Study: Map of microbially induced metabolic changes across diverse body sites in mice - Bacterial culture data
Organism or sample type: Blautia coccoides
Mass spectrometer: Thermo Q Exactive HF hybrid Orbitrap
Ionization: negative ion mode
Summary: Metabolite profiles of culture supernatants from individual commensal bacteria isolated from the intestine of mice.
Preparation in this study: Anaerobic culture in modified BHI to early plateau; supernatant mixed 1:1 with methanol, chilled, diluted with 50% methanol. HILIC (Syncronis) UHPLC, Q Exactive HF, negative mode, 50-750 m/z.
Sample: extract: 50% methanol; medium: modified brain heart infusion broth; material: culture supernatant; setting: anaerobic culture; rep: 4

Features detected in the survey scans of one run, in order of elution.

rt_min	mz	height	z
4.70	263.079	1.0e5	-
4.70	477.194	7.1e4	-
4.70	512.208	6.3e4	-
4.70	295.090	4.8e4	-
4.70	382.046	4.5e4	-
4.70	232.934	4.0e4	-
4.70	357.142	3.5e4	-
4.70	265.076	3.1e4	-
4.70	245.061	2.7e4	-
4.70	334.101	2.5e4	-
4.70	128.384	2.5e4	-
4.70	529.150	2.3e4	-
4.70	511.087	2.2e4	-
4.70	128.415	2.2e4	-
4.70	127.656	2.1e4	-
4.70	459.244	2.0e4	-
4.70	554.130	2.0e4	-
4.70	328.983	1.8e4	-
4.70	127.637	1.6e4	-
4.70	93.009	1.4e4	-
4.70	129.936	1.3e4	-
4.70	272.957	1.2e4	-
4.70	473.059	1.2e4	-
4.71	228.100	7.2e4	-
4.71	539.106	5.1e4	-
4.71	85.999	3.6e4	-
4.71	127.686	3.0e4	-
4.71	228.963	2.9e4	-
4.71	233.929	2.9e4	-
4.71	456.069	2.7e4	-
4.71	390.869	2.3e4	-
4.71	128.385	2.1e4	-
4.71	82.029	1.9e4	-
4.71	307.059	1.9e4	-
4.71	233.935	1.8e4	-
4.71	128.434	1.8e4	-
4.71	225.965	1.8e4	-
4.71	169.958	1.6e4	-
4.71	401.166	1.4e4	-
4.71	172.042	1.3e4	-
4.71	351.999	1.3e4	-
4.71	428.107	1.1e4	-
4.71	128.403	1.1e4	-
4.72	100.040	7.5e4	-
4.72	355.014	7.4e4	1
4.72	293.141	6.7e4	-
4.72	317.116	5.2e4	-
4.72	228.986	4.9e4	-
4.72	229.936	4.8e4	-
4.72	121.029	3.5e4	-
4.72	456.210	3.3e4	-
4.72	96.960	3.0e4	-
4.72	188.941	2.4e4	-
4.72	329.041	1.8e4	-
4.72	443.176	1.7e4	-
4.72	345.127	1.6e4	-
4.72	339.999	1.5e4	-
4.72	156.030	1.3e4	-
4.72	243.930	1.3e4	-
4.72	265.147	1.2e4	-
4.72	348.096	1.1e4	-
4.73	318.736	1.1e5	-
4.73	213.124	9.8e4	-
4.73	407.165	8.4e4	1
4.73	228.960	5.0e4	-
4.73	265.110	4.3e4	-
4.73	505.192	3.9e4	-
4.73	375.129	3.9e4	-
4.73	373.991	3.8e4	-
4.73	246.087	3.0e4	-
4.73	411.223	3.0e4	-
4.73	249.054	2.9e4	-
4.73	442.038	2.4e4	-
4.73	355.994	2.4e4	-
4.73	269.940	2.4e4	-
4.73	396.012	2.3e4	-
4.73	266.077	2.2e4	-
4.73	128.423	2.2e4	-
4.73	226.064	2.2e4	-
4.73	266.983	2.0e4	-
4.73	296.036	1.9e4	-
4.73	124.991	1.9e4	-
4.73	213.033	1.8e4	-
4.73	283.981	1.6e4	-
4.73	127.458	1.6e4	-
4.73	415.136	1.5e4	-
4.73	130.050	1.5e4	-
4.73	63.992	1.5e4	-
4.73	328.150	1.4e4	-
4.73	488.223	1.3e4	-
4.73	201.967	1.3e4	-
4.73	129.936	1.2e4	-
4.74	232.931	1.1e5	-
4.74	105.960	1.0e5	-
4.74	406.124	8.8e4	-
4.74	71.014	7.7e4	-
4.74	310.996	5.1e4	-
4.74	260.113	4.5e4	-
4.74	201.040	3.8e4	-
4.74	227.066	3.7e4	-
4.74	312.996	3.5e4	-
4.74	340.077	2.7e4	-
4.74	174.040	2.3e4	-
4.74	210.957	2.1e4	-
4.74	124.954	1.8e4	-
4.74	127.638	1.4e4	-
4.74	127.656	1.3e4	-
4.74	335.000	1.1e4	-
4.75	127.687	2.7e4	-
4.75	59.013	2.6e4	-
4.75	199.108	1.6e4	-
4.75	386.056	1.4e4	-
4.76	269.962	2.1e4	-
4.77	263.089	1.1e5	1
4.77	135.044	6.6e4	-
4.77	374.170	6.3e4	1
4.77	422.170	5.7e4	-
4.77	197.042	5.7e4	-
4.77	211.996	4.9e4	-
4.77	423.223	4.5e4	1
4.77	430.082	3.8e4	-
4.77	197.025	3.4e4	-
4.77	187.990	2.9e4	-
4.77	503.213	2.9e4	-
4.77	165.990	2.5e4	-
4.77	347.046	2.4e4	-
4.77	359.144	2.0e4	-
4.77	305.113	2.0e4	-
4.77	245.113	1.8e4	-
4.77	455.249	1.8e4	-
4.77	233.971	1.4e4	-
4.77	551.212	1.3e4	-
4.77	170.023	1.2e4	-
4.78	425.239	9.6e4	1
4.78	333.998	7.8e4	-
4.78	277.072	7.2e4	-
4.78	128.044	4.2e4	-
4.78	367.104	2.7e4	-
4.78	128.423	2.3e4	-
4.78	261.958	1.9e4	-
4.78	276.076	1.8e4	-
4.78	435.154	1.6e4	-
4.78	180.052	1.5e4	-
4.78	197.056	1.2e4	-
4.78	469.264	1.2e4	-
4.78	182.009	1.2e4	-
4.79	185.993	9.7e4	-
4.79	344.108	5.8e4	-
4.79	217.029	4.4e4	-
4.79	61.979	3.3e4	-
4.79	312.975	1.8e4	-
4.79	225.965	1.6e4	-
4.79	564.164	1.4e4	-
4.79	185.970	1.4e4	-
4.79	280.926	1.3e4	-
4.79	314.992	1.3e4	-
4.79	151.947	1.1e4	-
4.79	251.006	1.1e4	-
4.79	89.040	1.1e4	-
4.80	273.964	8.7e4	1
4.80	235.033	6.3e4	-
4.80	190.071	4.9e4	-
4.80	229.959	3.6e4	-
4.80	143.034	2.8e4	-
4.80	267.952	2.4e4	-
4.80	216.929	2.3e4	-
4.80	212.001	1.9e4	-
4.80	373.124	1.8e4	-
4.80	336.949	1.7e4	-
4.80	130.050	1.4e4	-
4.80	227.066	1.2e4	-
4.81	256.118	8.7e4	1
4.81	185.056	7.2e4	-
4.81	119.034	6.6e4	-
4.81	113.024	3.9e4	-
4.81	358.143	3.5e4	-
4.81	290.954	2.6e4	-
4.81	364.036	1.6e4	-
4.81	217.930	1.6e4	-
4.81	467.213	1.5e4	-
4.81	421.138	1.3e4	-
4.81	314.098	1.2e4	-
4.81	517.228	1.2e4	-
4.81	191.972	1.1e4	-
4.82	128.062	7.2e4	-
4.82	338.171	6.8e4	1
4.82	388.186	6.4e4	1
4.82	264.071	5.4e4	-
4.82	243.134	1.9e4	-
4.82	231.955	1.3e4	-
4.82	68.995	1.1e4	-
4.83	242.051	7.0e4	-
4.83	369.114	3.7e4	-
4.83	248.921	2.1e4	-
4.83	451.182	1.8e4	-
4.83	165.076	1.7e4	-
4.83	406.142	1.3e4	-
4.83	271.985	1.3e4	-
4.84	101.024	9.2e4	-
4.84	130.014	5.2e4	-
4.84	240.048	5.1e4	-
4.84	441.197	3.9e4	-
4.84	269.087	3.9e4	-
4.84	101.980	3.2e4	-
4.84	169.025	2.3e4	-
4.84	311.882	2.1e4	-
4.84	264.009	1.9e4	-
4.84	244.949	1.5e4	-
4.84	119.946	1.4e4	-
4.84	97.931	1.2e4	-
4.86	347.093	9.9e4	-
4.86	224.826	4.6e4	-
4.86	222.829	4.5e4	-
4.86	246.846	3.9e4	-
4.86	244.849	3.7e4	-
4.86	61.997	3.6e4	-
4.86	295.946	2.8e4	-
4.86	129.975	2.5e4	-
4.86	328.150	2.2e4	-
4.86	309.042	2.0e4	-
4.86	308.076	1.8e4	-
4.86	144.991	1.8e4	-
4.86	278.069	1.6e4	-
4.86	161.913	1.5e4	-
4.86	157.900	1.4e4	-
4.86	286.880	1.3e4	-
4.86	248.843	1.3e4	-
4.86	174.001	1.3e4	-
4.86	267.856	1.2e4	-
4.87	201.801	6.9e4	-
4.87	207.918	3.8e4	-
4.87	193.815	3.5e4	-
4.87	184.072	3.1e4	-
4.87	387.139	2.9e4	-
4.87	427.197	1.5e4	-
4.87	226.823	1.2e4	-
4.87	128.932	1.2e4	-
4.87	313.879	1.2e4	-
4.88	273.108	1.1e4	-
4.89	185.949	3.2e4	-
4.89	261.054	2.4e4	-
4.90	218.816	7.3e4	-
4.90	332.113	2.4e4	-
4.90	397.171	2.3e4	-
4.90	366.090	2.3e4	-
4.90	300.044	1.2e4	-
4.90	278.062	1.1e4	-
4.91	220.813	6.0e4	-
4.91	187.072	2.7e4	-
4.91	300.082	2.0e4	-
4.91	187.860	1.4e4	-
4.92	283.053	3.3e4	-
4.92	197.056	2.9e4	-
4.92	160.007	2.5e4	-
4.92	222.810	1.9e4	-
4.92	397.208	1.5e4	-
4.92	89.009	1.4e4	-
4.94	285.144	1.8e4	-
4.94	322.064	1.2e4	-
4.95	125.046	2.3e4	-
4.95	159.869	2.1e4	-
4.95	127.051	1.5e4	-
4.96	305.069	8.3e4	1
4.96	404.181	4.9e4	1
4.96	600.248	3.7e4	-
4.96	209.066	2.6e4	-
4.96	413.181	2.6e4	-
4.96	374.129	1.4e4	-
4.97	271.129	7.2e4	1
4.97	142.050	5.9e4	-
4.97	406.142	4.8e4	1
4.97	508.275	2.9e4	1
4.97	345.129	2.5e4	-
4.97	74.024	2.3e4	-
4.97	317.134	2.0e4	-
4.97	352.088	1.9e4	-
4.97	117.030	1.7e4	-
4.97	89.040	1.6e4	-
4.97	340.150	1.6e4	-
4.97	331.113	1.1e4	-
4.98	303.049	1.8e4	-
4.98	356.127	1.2e4	-
4.98	324.933	1.2e4	-
5.00	255.821	6.9e4	-
5.00	375.150	4.5e4	1
5.00	185.949	3.4e4	-
5.00	335.060	3.0e4	-
5.00	396.114	2.8e4	-
5.00	159.869	2.4e4	-
5.00	235.038	1.8e4	-
5.00	113.926	1.4e4	-
5.00	461.181	1.2e4	-
5.00	601.251	1.2e4	-
5.01	348.132	5.3e4	1
5.01	181.071	4.1e4	-
5.01	397.171	2.9e4	-
5.01	226.082	1.9e4	-
5.01	440.067	1.7e4	-
5.02	373.124	7.0e4	-
5.02	132.030	4.9e4	-
5.02	319.096	4.6e4	-
5.02	745.354	4.2e4	1
5.02	456.179	3.6e4	1
5.02	118.924	3.4e4	-
5.02	259.815	2.3e4	-
5.02	275.087	1.4e4	-
5.02	144.959	1.3e4	-
5.02	427.197	1.3e4	-
5.03	223.071	9.3e4	-
5.03	180.066	6.6e4	-
5.03	246.061	5.2e4	-
5.03	168.066	1.5e4	-
5.03	322.936	1.3e4	-
5.06	336.119	1.1e5	1
5.06	326.090	2.9e4	-
5.06	411.223	2.6e4	-
5.06	375.129	1.7e4	-
5.06	419.156	1.6e4	-
5.06	353.109	1.2e4	-
5.07	257.818	6.6e4	-
5.07	346.139	6.3e4	1
5.07	181.071	5.5e4	-
5.07	334.116	3.0e4	-
5.07	242.102	2.0e4	-
5.07	361.135	1.9e4	-
5.07	108.935	1.8e4	-
5.07	383.156	1.7e4	-
5.08	185.949	3.3e4	-
5.08	220.028	2.5e4	-
5.08	582.312	2.1e4	-
5.08	230.012	1.7e4	-
5.08	230.066	1.6e4	-
5.08	279.083	1.3e4	-
5.09	187.024	1.0e5	1
5.09	159.869	4.0e4	-
5.09	218.029	2.1e4	-
5.09	201.040	1.5e4	-
5.09	151.038	1.3e4	-
5.09	186.018	1.3e4	-
5.11	188.948	5.4e4	-
5.11	397.208	2.9e4	-
5.11	375.139	1.2e4	-
5.11	278.827	1.2e4	-
5.12	174.040	4.3e4	-
5.12	249.807	4.1e4	-
5.12	126.067	1.4e4	-
5.13	324.155	1.7e4	-
5.15	112.040	2.2e4	-
5.16	343.090	9.2e4	-
5.16	218.066	6.5e4	1
5.16	360.119	6.1e4	1
5.16	390.165	4.7e4	1
5.16	311.079	3.7e4	1
5.16	445.153	3.6e4	-
5.16	338.098	2.8e4	-
5.16	551.213	2.2e4	1
5.16	441.234	1.9e4	-
5.16	435.943	1.8e4	-
5.16	375.027	1.4e4	-
5.16	437.940	1.4e4	-
5.16	404.145	1.4e4	-
5.16	560.208	1.3e4	-
5.16	186.040	1.3e4	-
5.16	382.100	1.2e4	-
5.16	377.027	1.2e4	-
5.16	276.100	1.2e4	-
5.16	333.061	1.2e4	-
5.16	421.032	1.2e4	-
5.17	260.022	4.6e4	-
5.17	562.247	3.7e4	1
5.17	167.836	3.1e4	-
5.17	169.833	2.8e4	-
5.17	176.056	2.3e4	-
5.17	136.894	1.4e4	-
5.17	495.257	1.3e4	-
5.17	138.019	1.1e4	-
5.17	594.185	1.1e4	-
5.18	200.056	3.7e4	-
5.18	535.185	2.7e4	-
5.18	217.034	2.0e4	-
5.18	530.237	1.8e4	-
5.19	257.113	7.1e4	1
5.19	290.102	2.5e4	-
5.19	290.033	1.5e4	-
5.19	243.134	1.4e4	-
5.21	322.070	8.2e4	1
5.21	295.051	7.5e4	1
5.21	419.916	4.2e4	-
5.21	421.913	3.9e4	-
5.21	358.999	3.5e4	-
5.21	386.987	3.2e4	-
5.21	260.072	3.2e4	-
5.21	260.074	3.1e4	-
5.21	360.999	2.5e4	-
5.21	405.004	2.5e4	-
5.21	544.180	2.4e4	-
5.21	343.036	2.4e4	-
5.21	404.181	2.4e4	-
5.21	317.033	2.4e4	-
5.21	388.117	2.3e4	-
